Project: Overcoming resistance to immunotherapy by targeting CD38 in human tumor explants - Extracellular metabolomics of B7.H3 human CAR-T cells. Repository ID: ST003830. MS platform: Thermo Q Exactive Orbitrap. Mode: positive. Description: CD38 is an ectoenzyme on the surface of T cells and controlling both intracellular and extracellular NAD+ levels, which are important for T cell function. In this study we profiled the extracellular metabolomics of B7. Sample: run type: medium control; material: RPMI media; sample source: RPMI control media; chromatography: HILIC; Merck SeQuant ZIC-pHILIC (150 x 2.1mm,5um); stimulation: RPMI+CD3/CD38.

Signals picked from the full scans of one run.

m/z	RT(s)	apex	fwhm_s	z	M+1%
292.142	496	8.0e5	46	-	-
457.149	496	6.6e5	12	-	-
239.074	496	3.6e5	13	-	-
350.088	496	3.1e5	9	-	-
74.024	498	2.4e6	13	-	-
131.016	498	3.6e5	15	-	-
855.939	498	3.3e5	23	-	-
395.166	498	3.1e5	15	-	-
479.131	498	3.0e5	7	-	-
150.027	498	2.7e5	15	-	-
242.066	499	2.0e6	9	1	13
167.053	499	1.9e6	12	-	-
102.055	499	1.9e6	14	-	-
75.026	499	1.9e6	14	-	-
204.009	499	1.6e6	10	-	-
226.071	499	1.2e6	16	-	-
331.099	499	8.6e5	7	-	-
158.056	499	5.0e5	15	-	-
377.141	499	4.8e5	10	-	-
359.148	499	3.7e5	9	-	-
337.161	499	3.4e5	16	-	-
90.091	499	2.9e5	14	-	-
238.071	500	3.0e6	14	-	-
330.059	500	1.8e6	13	1	13
855.840	500	9.2e5	7	-	-
154.044	500	7.5e5	14	-	-
128.107	500	4.6e5	75	-	-
855.739	500	3.6e5	7	-	-
296.073	500	3.5e5	40	-	-
210.017	500	3.4e5	13	-	-
174.063	500	3.0e5	14	-	-
245.077	500	2.9e5	23	-	-
950.933	501	2.1e6	22	-	-
166.048	501	1.8e6	9	-	-
123.040	501	1.5e6	65	-	-
499.107	501	7.1e5	12	-	-
408.060	501	7.0e5	12	-	-
255.134	501	6.3e5	15	-	-
354.103	501	5.5e5	23	-	-
951.490	501	4.5e5	22	-	-
